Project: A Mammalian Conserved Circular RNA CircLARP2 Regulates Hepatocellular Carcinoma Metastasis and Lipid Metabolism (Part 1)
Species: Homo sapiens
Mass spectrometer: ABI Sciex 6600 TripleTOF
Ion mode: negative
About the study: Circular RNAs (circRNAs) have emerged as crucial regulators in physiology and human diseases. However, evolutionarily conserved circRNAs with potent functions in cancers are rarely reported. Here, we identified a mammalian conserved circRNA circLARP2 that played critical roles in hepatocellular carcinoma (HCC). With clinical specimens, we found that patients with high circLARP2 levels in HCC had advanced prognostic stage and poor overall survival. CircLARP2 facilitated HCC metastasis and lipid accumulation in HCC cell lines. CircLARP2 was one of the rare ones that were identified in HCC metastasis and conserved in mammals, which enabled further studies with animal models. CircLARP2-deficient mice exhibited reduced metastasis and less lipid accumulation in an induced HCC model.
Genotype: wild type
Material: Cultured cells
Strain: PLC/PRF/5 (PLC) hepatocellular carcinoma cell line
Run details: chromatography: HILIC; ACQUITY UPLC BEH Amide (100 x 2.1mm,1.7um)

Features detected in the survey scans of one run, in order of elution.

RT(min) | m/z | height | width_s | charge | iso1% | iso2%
11.13 | 1588.1959 | 6.9e5 | 7 | 1 | 101 | -
11.13 | 884.6344 | 2.9e5 | 11 | - | - | -
11.15 | 1548.1466 | 8.7e5 | 7 | 1 | 102 | -
11.15 | 538.5223 | 8.6e5 | 7 | 1 | 51 | -
11.15 | 852.6154 | 2.6e5 | 15 | - | - | -
11.15 | 1227.7446 | 2.5e5 | 4 | 1 | 89 | -
11.15 | 1314.0746 | 2.3e5 | 4 | - | - | -
11.15 | 904.5063 | 2.1e5 | 7 | - | - | -
11.15 | 876.6140 | 1.9e5 | 6 | - | - | -
11.15 | 1611.2181 | 1.8e5 | 4 | - | - | -
11.15 | 855.6617 | 1.6e5 | 4 | - | - | -
11.17 | 832.5697 | 4.0e5 | 7 | - | - | -
11.17 | 774.1626 | 3.8e5 | 8 | - | - | -
11.17 | 1574.1657 | 3.7e5 | 10 | 1 | 92 | 80
11.17 | 774.9585 | 3.5e5 | 7 | 1 | 56 | -
11.17 | 1540.1847 | 2.7e5 | 5 | - | - | -
11.17 | 1464.1344 | 2.3e5 | 5 | - | - | -
11.17 | 464.3164 | 1.4e5 | 9 | - | - | -
11.18 | 1494.1318 | 1.2e6 | 7 | 1 | 82 | 64
11.18 | 784.5892 | 1.1e6 | 10 | 1 | 56 | 16
11.18 | 1564.1933 | 9.8e5 | 10 | 1 | 91 | 32
11.18 | 841.6513 | 9.7e5 | 7 | 1 | 71 | -
11.18 | 892.6462 | 8.4e5 | 8 | 1 | 51 | -
11.18 | 1551.0962 | 8.0e5 | 5 | 1 | 60 | -
11.18 | 1544.1486 | 6.5e5 | 7 | 1 | 122 | 79
11.18 | 882.5857 | 3.0e5 | 19 | 1 | 78 | -
11.18 | 1485.1713 | 2.4e5 | 4 | - | - | -
11.18 | 1579.1801 | 2.1e5 | 9 | - | - | -
11.18 | 764.1998 | 1.9e5 | 7 | - | - | -
11.18 | 1491.1508 | 1.7e5 | 9 | - | - | -
11.20 | 1560.1989 | 9.5e5 | 12 | 1 | 97 | -
11.20 | 912.5993 | 2.8e5 | 16 | 1 | 92 | -
11.21 | 1590.2086 | 5.4e5 | 12 | 1 | 104 | -
11.23 | 1470.1319 | 9.4e5 | 7 | 1 | 88 | 43
11.23 | 1489.1451 | 6.9e5 | 12 | - | - | -
11.24 | 790.2030 | 6.8e5 | 10 | 1 | 47 | -
11.24 | 791.0194 | 6.1e5 | 11 | 1 | 45 | -
11.24 | 793.5215 | 1.8e5 | 5 | - | - | -
11.26 | 1050.6795 | 1.0e6 | 7 | 1 | 59 | -
11.26 | 790.1932 | 7.2e5 | 13 | 1 | 44 | -
11.26 | 920.5578 | 4.7e5 | 11 | 1 | 73 | -
11.26 | 791.1943 | 4.1e5 | 10 | - | - | -
11.26 | 828.6174 | 3.8e5 | 17 | - | - | -
11.26 | 1191.7808 | 1.5e5 | 15 | - | - | -
11.28 | 915.6003 | 5.3e5 | 7 | 1 | 55 | -
11.28 | 789.5536 | 4.4e5 | 25 | - | - | -
11.28 | 1551.1829 | 2.9e5 | 9 | 1 | 57 | 47
11.28 | 1577.1923 | 2.0e5 | 14 | 1 | 91 | -
11.28 | 889.5819 | 1.3e5 | 14 | - | - | -
11.30 | 1604.1868 | 5.9e5 | 10 | 1 | 95 | 52
11.30 | 790.9845 | 3.9e5 | 10 | - | - | -
11.30 | 760.5155 | 1.3e5 | 8 | - | - | -
11.30 | 910.6502 | 1.3e5 | 9 | - | - | -
11.30 | 784.5163 | 1.1e5 | 9 | - | - | -
11.31 | 1523.1659 | 8.5e5 | 9 | 1 | 55 | 25
11.31 | 1586.2166 | 3.2e5 | 9 | 1 | 105 | -
11.31 | 926.5765 | 3.1e5 | 11 | 1 | 62 | -
11.31 | 550.5230 | 3.1e5 | 7 | 1 | 53 | -
11.31 | 829.6191 | 2.5e5 | 10 | - | - | -
11.31 | 1612.2275 | 2.3e5 | 9 | 1 | 96 | -
11.31 | 874.5627 | 2.0e5 | 6 | - | - | -
11.33 | 1548.1788 | 4.4e5 | 7 | 1 | 95 | 86
11.33 | 1024.6650 | 4.2e5 | 7 | 1 | 72 | -
11.33 | 1630.2008 | 2.5e5 | 8 | 1 | 111 | -
11.33 | 1104.7449 | 2.5e5 | 6 | 1 | 65 | -
11.33 | 578.5176 | 1.3e5 | 5 | - | - | -
11.34 | 1124.7353 | 1.0e6 | 7 | 1 | 62 | 30
11.34 | 844.5493 | 5.8e5 | 7 | 1 | 57 | -
11.34 | 1217.7925 | 2.5e5 | 11 | 1 | 82 | -
11.34 | 1078.7285 | 2.0e5 | 5 | - | - | -
11.34 | 908.5994 | 1.8e5 | 8 | - | - | -
11.34 | 808.6035 | 1.8e5 | 8 | - | - | -
11.34 | 1574.1900 | 1.0e5 | 4 | - | - | -
11.36 | 762.5432 | 5.2e5 | 5 | - | - | -
11.36 | 716.5625 | 4.3e5 | 9 | 1 | 50 | -
11.36 | 828.5766 | 3.6e5 | 22 | 1 | 60 | -
11.36 | 538.5225 | 3.5e5 | 5 | 1 | 20 | -
11.36 | 876.6168 | 3.2e5 | 5 | 1 | 46 | -
11.36 | 946.5756 | 2.4e5 | 6 | - | - | -
11.36 | 872.5677 | 1.6e5 | 7 | - | - | -
11.36 | 952.5876 | 1.5e5 | 6 | - | - | -
11.36 | 870.5736 | 1.3e5 | 7 | - | - | -
11.36 | 873.6737 | 1.3e5 | 7 | - | - | -
11.36 | 1516.1559 | 1.3e5 | 6 | - | - | -
11.36 | 233.1550 | 1.2e5 | 19 | - | - | -
11.38 | 959.5292 | 6.6e5 | 7 | 2 | 68 | -
11.38 | 1466.9134 | 6.4e5 | 7 | 1 | 77 | 31
11.38 | 704.5258 | 5.8e5 | 7 | 1 | 44 | -
11.38 | 865.5814 | 2.0e5 | 6 | 1 | 80 | -
11.38 | 888.6268 | 1.4e5 | 5 | - | - | -
11.39 | 891.5989 | 8.1e5 | 8 | 1 | 63 | 19
11.39 | 742.5045 | 5.6e5 | 5 | 1 | 52 | -
11.39 | 860.5449 | 4.1e5 | 6 | 1 | 59 | 26
11.39 | 854.6321 | 1.4e5 | 7 | - | - | -
11.41 | 1446.1324 | 1.1e6 | 9 | 1 | 95 | 50
11.41 | 932.6421 | 5.1e5 | 8 | 1 | 79 | -
11.41 | 1420.1154 | 3.0e5 | 9 | 1 | 90 | 41
11.43 | 1472.1499 | 6.9e5 | 12 | 1 | 98 | 50
11.43 | 836.5447 | 5.6e5 | 7 | 1 | 51 | -
11.43 | 1440.8984 | 3.1e5 | 6 | 1 | 76 | -
11.43 | 1494.0963 | 2.7e5 | 7 | 1 | 95 | -
11.43 | 1444.0932 | 2.3e5 | 9 | 1 | 89 | -
11.43 | 814.5125 | 1.9e5 | 8 | - | - | -
11.43 | 758.4895 | 1.7e5 | 4 | - | - | -
11.43 | 1541.1619 | 1.7e5 | 7 | - | - | -
11.43 | 255.2334 | 1.6e5 | 11 | - | - | -
11.43 | 1502.1510 | 9.8e4 | 6 | - | - | -
11.44 | 1470.0977 | 7.2e5 | 7 | 1 | 88 | -
11.44 | 1376.0517 | 5.9e5 | 5 | 1 | 82 | 43
11.44 | 906.6270 | 5.1e5 | 7 | 1 | 71 | -
11.44 | 231.9319 | 4.5e5 | 18 | - | - | -
11.44 | 826.6007 | 4.4e5 | 8 | - | - | -
11.44 | 836.5059 | 4.4e5 | 8 | 1 | 55 | -
11.44 | 1130.7617 | 3.1e5 | 9 | 1 | 59 | -
11.44 | 870.6687 | 1.5e5 | 4 | - | - | -
11.46 | 1424.0516 | 9.1e5 | 8 | 1 | 74 | 49
11.46 | 798.5312 | 5.6e5 | 9 | 1 | 51 | -
11.46 | 801.5751 | 4.3e5 | 11 | - | - | -
11.46 | 1263.8348 | 2.1e5 | 7 | - | - | -
11.46 | 891.6837 | 1.7e5 | 6 | - | - | -
11.46 | 265.1485 | 1.0e5 | 12 | - | - | -
11.47 | 701.8883 | 4.2e5 | 4 | - | - | -
11.47 | 1512.1412 | 3.4e5 | 7 | 1 | 86 | -
11.47 | 784.4933 | 2.7e5 | 10 | - | - | -
11.47 | 824.5447 | 1.6e5 | 14 | - | - | -
11.47 | 890.5891 | 1.3e5 | 9 | - | - | -
11.49 | 738.5472 | 1.2e6 | 19 | 1 | 58 | -
11.49 | 830.4906 | 9.1e5 | 11 | 1 | 53 | -
11.49 | 1458.0983 | 7.9e5 | 7 | 1 | 73 | 50
11.49 | 1482.0978 | 4.0e5 | 7 | 1 | 93 | 69
11.49 | 1474.0626 | 3.9e5 | 5 | 1 | 84 | -
11.49 | 796.5847 | 3.0e5 | 14 | - | - | -
11.49 | 771.5304 | 1.7e5 | 15 | - | - | -
11.49 | 852.6150 | 1.5e5 | 11 | - | - | -
11.49 | 815.5152 | 1.4e5 | 10 | - | - | -
11.49 | 743.5802 | 1.4e5 | 9 | - | - | -
11.49 | 1487.1287 | 1.0e5 | 8 | - | - | -
11.51 | 281.2495 | 7.9e5 | 9 | 1 | 26 | -
11.51 | 890.6340 | 5.1e5 | 8 | 1 | 52 | -
11.51 | 1478.9162 | 4.3e5 | 6 | 1 | 84 | 35
11.51 | 436.2844 | 2.9e5 | 8 | - | - | -
11.51 | 293.1766 | 2.7e5 | 9 | - | - | -
11.51 | 827.5998 | 2.4e5 | 15 | - | - | -
11.51 | 1457.1058 | 1.8e5 | 12 | - | - | -
11.51 | 418.2741 | 1.6e5 | 12 | - | - | -
11.51 | 781.6013 | 1.2e5 | 10 | - | - | -
11.53 | 934.6586 | 4.7e5 | 13 | 1 | 44 | -
11.53 | 718.5784 | 3.8e5 | 7 | 1 | 56 | -
11.53 | 1367.8452 | 3.3e5 | 5 | 1 | 73 | -
11.53 | 796.5429 | 2.5e5 | 11 | - | - | -
11.53 | 217.7589 | 1.6e5 | 9 | - | - | -
11.53 | 622.5439 | 1.4e5 | 8 | - | - | -
11.54 | 1502.0951 | 4.4e5 | 7 | 1 | 122 | -
11.54 | 1528.1162 | 4.2e5 | 5 | 1 | 65 | 43
11.54 | 726.9042 | 3.6e5 | 8 | - | - | -
11.54 | 878.6307 | 3.6e5 | 11 | 1 | 49 | -
11.54 | 1450.0673 | 3.5e5 | 8 | 1 | 105 | -
11.54 | 1508.1162 | 2.6e5 | 7 | - | - | -
11.54 | 1500.0808 | 2.5e5 | 4 | - | - | -
11.54 | 857.5095 | 1.8e5 | 7 | - | - | -
11.54 | 1499.1622 | 1.5e5 | 12 | - | - | -
11.54 | 203.0601 | 1.3e5 | 18 | - | - | -
11.55 | 864.6159 | 6.6e5 | 9 | 1 | 67 | -
11.55 | 844.5504 | 6.0e5 | 7 | 1 | 45 | -
11.55 | 880.5064 | 2.1e5 | 9 | - | - | -
11.55 | 862.5215 | 2.0e5 | 4 | - | - | -
11.55 | 462.3007 | 1.4e5 | 11 | - | - | -
11.55 | 727.1827 | 1.4e5 | 7 | - | - | -
11.55 | 1523.1633 | 1.3e5 | 5 | - | - | -
11.57 | 676.5306 | 1.0e6 | 7 | 1 | 43 | -
11.57 | 1462.1268 | 3.3e5 | 5 | 1 | 87 | 50
11.57 | 896.6404 | 1.9e5 | 5 | - | - | -
11.57 | 1556.1430 | 1.8e5 | 6 | 1 | 112 | -
11.57 | 837.5497 | 1.1e5 | 4 | - | - | -
11.59 | 1488.1406 | 1.0e6 | 10 | 1 | 106 | 64
11.59 | 942.6919 | 5.0e5 | 7 | 1 | 64 | -
11.59 | 1538.1568 | 4.8e5 | 12 | 1 | 65 | 76
11.59 | 1485.1758 | 3.2e5 | 7 | 1 | 105 | 65
11.59 | 1511.1940 | 2.8e5 | 4 | 1 | 112 | -
11.59 | 1492.1570 | 1.3e5 | 10 | - | - | -
11.61 | 1514.1552 | 1.2e6 | 10 | 1 | 101 | 57
11.61 | 897.6375 | 5.5e5 | 7 | 1 | 64 | -
11.61 | 874.5822 | 4.0e5 | 6 | 1 | 77 | -
11.61 | 1564.1721 | 2.9e5 | 12 | 1 | 93 | -
11.61 | 716.5618 | 2.3e5 | 9 | - | - | -
11.61 | 1582.1462 | 2.2e5 | 6 | 1 | 97 | -
11.62 | 704.5499 | 7.6e5 | 18 | 1 | 23 | -
11.62 | 916.6766 | 4.7e5 | 5 | 1 | 49 | -
11.62 | 943.6310 | 2.3e5 | 9 | 1 | 53 | -
11.64 | 1594.2074 | 5.0e5 | 7 | 1 | 95 | 46
11.64 | 1491.1564 | 3.5e5 | 10 | - | - | -
11.64 | 923.6329 | 2.8e5 | 5 | - | - | -
11.64 | 1484.9227 | 1.9e5 | 6 | - | - | -
11.64 | 916.5720 | 1.8e5 | 17 | - | - | -
11.65 | 1617.2548 | 7.2e5 | 8 | 1 | 98 | 45
11.67 | 1591.2333 | 6.9e5 | 8 | 1 | 98 | 56
11.67 | 742.5790 | 6.0e5 | 8 | 1 | 30 | -
11.67 | 849.6009 | 3.4e5 | 15 | 1 | 50 | -
11.69 | 833.0462 | 9.6e5 | 9 | 1 | 53 | 16
11.69 | 962.5701 | 6.0e5 | 15 | 1 | 58 | -
11.69 | 1249.8204 | 4.9e5 | 7 | 1 | 65 | -
11.69 | 1590.2042 | 3.6e5 | 11 | - | - | -
11.69 | 1714.2252 | 2.9e5 | 11 | 1 | 102 | 70
11.69 | 960.6761 | 2.1e5 | 13 | - | - | -
11.69 | 1630.2185 | 1.8e5 | 12 | - | - | -
11.70 | 832.1902 | 7.7e5 | 8 | 1 | 43 | -
11.70 | 828.6179 | 7.6e5 | 22 | - | - | -
11.70 | 822.5838 | 6.7e5 | 16 | - | - | -
11.70 | 1688.2120 | 5.1e5 | 10 | 1 | 128 | 61
11.70 | 1672.2551 | 4.1e5 | 10 | 1 | 112 | 63
11.70 | 1541.1767 | 3.4e5 | 13 | 1 | 66 | -
11.70 | 1517.1722 | 3.3e5 | 12 | - | - | -
11.70 | 1566.1921 | 2.9e5 | 13 | 1 | 53 | -
11.70 | 859.0912 | 2.7e5 | 11 | - | - | -
11.70 | 861.6747 | 1.6e5 | 8 | - | - | -
11.72 | 832.1551 | 6.7e5 | 10 | - | - | -
11.72 | 867.6348 | 5.0e5 | 19 | 1 | 35 | -
11.72 | 1578.2065 | 2.3e5 | 9 | - | - | -
11.72 | 858.1502 | 1.8e5 | 8 | - | - | -
11.74 | 844.5939 | 6.1e5 | 13 | - | - | -
11.74 | 968.7065 | 4.4e5 | 12 | 1 | 72 | -
11.74 | 1669.2877 | 3.7e5 | 7 | 1 | 104 | 65
11.74 | 1205.7913 | 2.1e5 | 9 | - | - | -
11.74 | 946.5888 | 2.0e5 | 12 | 1 | 61 | -
11.74 | 727.5882 | 1.5e5 | 7 | - | - | -
11.75 | 688.5302 | 1.2e6 | 11 | 1 | 41 | -
11.75 | 568.5328 | 9.0e5 | 6 | 1 | 41 | -
11.75 | 882.6243 | 5.6e5 | 8 | 1 | 53 | -
11.75 | 823.5841 | 4.3e5 | 14 | 1 | 72 | -
11.75 | 598.5431 | 2.6e5 | 6 | - | - | -
11.75 | 1711.2611 | 2.3e5 | 5 | - | - | -
11.75 | 1605.2145 | 2.2e5 | 11 | - | - | -
11.77 | 1582.1825 | 4.1e5 | 9 | 1 | 85 | 57
11.77 | 862.5608 | 1.8e5 | 7 | 1 | 54 | -
11.77 | 985.6199 | 1.7e5 | 12 | - | - | -
11.77 | 1666.3265 | 1.4e5 | 6 | - | - | -
11.79 | 923.6514 | 1.1e6 | 14 | 1 | 63 | 21
11.79 | 1556.1676 | 8.7e5 | 6 | 1 | 98 | 45
11.79 | 1579.2159 | 3.6e5 | 8 | 1 | 85 | -
11.79 | 942.6921 | 2.2e5 | 6 | 1 | 91 | -
11.79 | 771.6310 | 1.7e5 | 8 | - | - | -
11.79 | 990.7051 | 1.7e5 | 5 | - | - | -
11.79 | 1537.2064 | 1.2e5 | 8 | - | - | -
11.79 | 1512.1932 | 1.1e5 | 5 | - | - | -
11.79 | 855.2102 | 1.0e5 | 8 | - | - | -
11.79 | 1685.2486 | 9.8e4 | 5 | - | - | -
11.80 | 1553.2034 | 2.1e5 | 4 | 1 | 102 | -
11.80 | 898.5155 | 2.1e5 | 6 | 1 | 50 | -
11.80 | 1538.1199 | 1.6e5 | 4 | - | - | -
11.80 | 943.6308 | 1.6e5 | 5 | - | - | -
11.80 | 959.6065 | 1.4e5 | 5 | - | - | -
11.80 | 1624.1521 | 1.2e5 | 4 | - | - | -
11.82 | 968.5865 | 3.8e5 | 13 | 1 | 45 | -
11.82 | 991.6405 | 1.9e5 | 12 | - | - | -
11.82 | 1038.6822 | 1.8e5 | 5 | - | - | -
11.82 | 845.6361 | 1.6e5 | 7 | - | - | -
11.82 | 1640.3091 | 1.3e5 | 4 | - | - | -
11.84 | 897.6358 | 8.7e5 | 8 | 1 | 57 | -
11.84 | 904.5325 | 2.5e5 | 6 | - | - | -
11.84 | 694.6014 | 2.4e5 | 7 | 1 | 39 | -
11.84 | 789.5889 | 2.0e5 | 15 | - | - | -
11.84 | 934.6596 | 1.9e5 | 12 | - | - | -
11.84 | 1502.1579 | 1.8e5 | 7 | 1 | 85 | -
11.84 | 1529.1759 | 1.4e5 | 7 | - | - | -
11.84 | 1036.5733 | 9.7e4 | 5 | - | - | -
11.85 | 843.5967 | 9.1e5 | 19 | - | - | -
11.85 | 1118.7601 | 3.4e5 | 6 | 1 | 75 | 27
11.85 | 848.5951 | 2.0e5 | 19 | - | - | -
11.85 | 965.6230 | 1.6e5 | 6 | - | - | -
11.85 | 740.6070 | 1.5e5 | 7 | - | - | -
11.85 | 301.9190 | 1.3e5 | 6 | - | - | -
11.85 | 1609.1999 | 9.7e4 | 7 | - | - | -
11.87 | 790.5765 | 8.2e5 | 5 | 1 | 61 | 18
11.87 | 782.5343 | 7.3e5 | 11 | 1 | 39 | -
11.87 | 744.5941 | 4.3e5 | 7 | 1 | 53 | -
11.87 | 870.5657 | 4.0e5 | 6 | 1 | 39 | 37
11.87 | 1232.7526 | 2.4e5 | 5 | 1 | 65 | 41
11.87 | 988.5822 | 1.8e5 | 19 | 1 | 58 | -
11.87 | 888.5767 | 1.8e5 | 5 | 1 | 64 | -
11.87 | 868.6075 | 1.7e5 | 23 | - | - | -
11.87 | 850.5230 | 1.5e5 | 8 | - | - | -
11.87 | 552.4651 | 1.2e5 | 6 | - | - | -
11.87 | 992.6415 | 1.0e5 | 7 | - | - | -
11.87 | 856.5060 | 9.1e4 | 6 | - | - | -
11.89 | 1196.7935 | 9.2e5 | 7 | 1 | 70 | 28
11.89 | 872.6057 | 3.1e5 | 9 | 1 | 56 | 26
11.89 | 824.5448 | 2.7e5 | 7 | 1 | 51 | -
11.89 | 1150.7895 | 1.7e5 | 5 | 1 | 49 | -
11.89 | 864.5749 | 1.5e5 | 10 | 1 | 64 | -
11.89 | 594.5485 | 1.4e5 | 7 | - | - | -
11.89 | 862.5225 | 1.1e5 | 7 | - | - | -
11.90 | 794.5345 | 5.8e5 | 13 | 1 | 46 | 19
11.90 | 654.5711 | 3.7e5 | 7 | 1 | 54 | -
11.90 | 994.6020 | 3.0e5 | 9 | 1 | 43 | -
11.90 | 854.6322 | 2.7e5 | 11 | - | - | -
11.90 | 916.6461 | 2.0e5 | 7 | - | - | -
11.90 | 880.6469 | 1.7e5 | 7 | - | - | -
11.90 | 769.5237 | 1.1e5 | 4 | - | - | -
11.90 | 304.9150 | 1.1e5 | 9 | - | - | -
11.90 | 256.9558 | 9.1e4 | 11 | - | - | -
11.92 | 868.6493 | 7.3e5 | 10 | - | - | -
11.92 | 678.5312 | 6.7e5 | 7 | 1 | 39 | -
11.92 | 844.5497 | 6.7e5 | 6 | 1 | 55 | 10
11.92 | 786.5312 | 5.0e5 | 7 | 1 | 41 | -
11.92 | 1138.7507 | 3.7e5 | 7 | 1 | 64 | 32
11.92 | 242.9441 | 2.8e5 | 11 | - | - | -
11.92 | 958.6184 | 2.3e5 | 6 | 1 | 55 | -
11.92 | 668.5856 | 1.4e5 | 6 | - | - | -
11.92 | 248.9614 | 1.3e5 | 9 | - | - | -
11.92 | 310.9319 | 1.2e5 | 7 | - | - | -
11.92 | 709.4614 | 1.2e5 | 5 | - | - | -
11.92 | 748.5288 | 1.1e5 | 8 | - | - | -
11.92 | 610.2684 | 1.1e5 | 4 | - | - | -
11.92 | 854.5177 | 1.0e5 | 5 | - | - | -
11.92 | 875.6171 | 9.6e4 | 10 | - | - | -
11.94 | 627.5343 | 6.3e5 | 7 | 1 | 48 | 8
11.94 | 952.6299 | 3.3e5 | 9 | 1 | 81 | -
11.94 | 759.5669 | 1.8e5 | 10 | - | - | -
11.94 | 649.5542 | 1.7e5 | 6 | - | - | -
11.94 | 1170.7782 | 1.7e5 | 7 | 1 | 96 | -
11.94 | 724.5243 | 1.5e5 | 7 | 1 | 60 | -
11.94 | 912.5384 | 1.4e5 | 5 | - | - | -
11.94 | 1178.7821 | 1.3e5 | 7 | - | - | -
11.94 | 810.5314 | 1.0e5 | 10 | - | - | -
11.94 | 692.4519 | 1.0e5 | 5 | - | - | -
11.94 | 870.6566 | 9.8e4 | 6 | - | - | -
11.94 | 325.1853 | 9.6e4 | 11 | - | - | -
11.96 | 1628.9686 | 6.6e5 | 7 | - | - | -
11.96 | 1310.1028 | 4.5e5 | 5 | 1 | 95 | 40
11.96 | 820.5491 | 2.9e5 | 6 | - | - | -
11.96 | 824.6190 | 2.2e5 | 10 | 1 | 63 | -
11.96 | 914.6157 | 1.6e5 | 6 | 1 | 59 | -
11.96 | 1631.9753 | 1.1e5 | 4 | - | - | -
11.96 | 882.6805 | 1.1e5 | 5 | - | - | -
11.96 | 908.6006 | 9.4e4 | 4 | - | - | -
11.97 | 688.5304 | 1.2e6 | 8 | 1 | 51 | 12
11.97 | 880.5333 | 9.3e5 | 13 | 1 | 52 | 13
11.97 | 1558.1861 | 3.2e5 | 10 | 1 | 101 | 52
11.97 | 802.5184 | 2.2e5 | 13 | 1 | 63 | -
11.97 | 948.5216 | 2.1e5 | 5 | - | - | -
11.97 | 1522.1244 | 2.1e5 | 6 | - | - | -
11.97 | 767.6091 | 1.9e5 | 5 | - | - | -
11.97 | 1464.1066 | 1.4e5 | 4 | - | - | -
11.97 | 1524.1400 | 1.3e5 | 13 | - | - | -
11.97 | 1600.1571 | 1.3e5 | 4 | - | - | -
11.97 | 1504.1524 | 1.3e5 | 6 | - | - | -
11.97 | 1472.1107 | 1.1e5 | 6 | 1 | 110 | -
11.97 | 1190.7813 | 1.0e5 | 4 | - | - | -
11.97 | 760.5884 | 1.0e5 | 8 | - | - | -
11.99 | 838.5615 | 8.1e5 | 22 | 1 | 57 | -
11.99 | 942.5023 | 3.6e5 | 13 | 1 | 42 | -
11.99 | 1532.1672 | 3.5e5 | 8 | 1 | 86 | 47
11.99 | 1555.2215 | 2.5e5 | 10 | - | - | -
11.99 | 1546.1850 | 2.4e5 | 8 | - | - | -
11.99 | 1584.1998 | 2.0e5 | 7 | 1 | 87 | -
11.99 | 1580.0891 | 1.9e5 | 10 | 1 | 88 | -
11.99 | 990.7122 | 1.7e5 | 4 | - | - | -
11.99 | 780.5951 | 1.5e5 | 8 | - | - | -
12.01 | 1492.9320 | 8.2e5 | 7 | 1 | 91 | 47
12.01 | 1498.1252 | 3.8e5 | 8 | 1 | 96 | -
12.01 | 900.5317 | 1.6e5 | 14 | - | - | -
12.01 | 889.4809 | 1.2e5 | 9 | - | - | -
12.01 | 881.6817 | 1.2e5 | 9 | - | - | -
12.02 | 1512.1027 | 1.2e6 | 9 | 1 | 93 | 53
12.02 | 828.5191 | 4.4e5 | 10 | 1 | 59 | -
12.02 | 1538.1198 | 2.9e5 | 7 | 1 | 89 | -
12.02 | 858.5404 | 2.5e5 | 9 | 1 | 78 | -
12.02 | 1531.2114 | 1.8e5 | 6 | - | - | -
12.02 | 480.3113 | 1.6e5 | 9 | - | - | -
12.02 | 931.6312 | 1.4e5 | 10 | - | - | -
12.02 | 283.2648 | 1.4e5 | 10 | - | - | -
12.02 | 1451.8565 | 1.2e5 | 9 | - | - | -
12.04 | 744.1683 | 8.9e5 | 10 | 1 | 46 | -
12.04 | 830.6346 | 7.9e5 | 9 | - | - | -
12.04 | 1460.1103 | 7.4e5 | 8 | 1 | 104 | 43
12.04 | 281.2494 | 5.6e5 | 8 | 1 | 20 | -
12.04 | 780.6397 | 4.2e5 | 8 | - | - | -
12.04 | 1526.2045 | 2.7e5 | 6 | 1 | 104 | -
12.04 | 1556.2205 | 2.6e5 | 9 | 1 | 62 | -
12.04 | 1135.7236 | 2.1e5 | 14 | 1 | 71 | -
12.04 | 1574.0739 | 1.5e5 | 9 | 1 | 126 | -
12.04 | 1483.1010 | 1.2e5 | 9 | - | - | -
12.04 | 770.1722 | 1.2e5 | 7 | - | - | -
12.04 | 233.1550 | 1.1e5 | 27 | - | - | -
12.06 | 744.9274 | 9.9e5 | 10 | 1 | 45 | -
12.06 | 744.2070 | 5.8e5 | 8 | - | - | -
12.06 | 754.6226 | 3.4e5 | 8 | 1 | 55 | -
12.06 | 1547.1855 | 2.0e5 | 11 | - | - | -
12.06 | 807.5513 | 1.6e5 | 10 | - | - | -
12.07 | 764.5596 | 6.2e5 | 7 | - | - | -
12.07 | 1478.5208 | 4.7e5 | 5 | 2 | 145 | -
12.07 | 662.5753 | 4.3e5 | 10 | 1 | 39 | -
12.07 | 1482.9136 | 3.5e5 | 7 | 1 | 85 | 59
12.07 | 1500.1856 | 2.5e5 | 5 | 1 | 107 | 66
12.07 | 1540.1357 | 2.3e5 | 7 | 1 | 81 | -
12.07 | 1492.0320 | 2.3e5 | 9 | - | - | -
12.07 | 1486.1262 | 1.8e5 | 10 | 1 | 81 | 69
12.07 | 934.6580 | 1.3e5 | 10 | - | - | -
12.07 | 1567.1620 | 1.0e5 | 9 | - | - | -
12.09 | 636.5600 | 8.1e5 | 7 | 1 | 42 | -
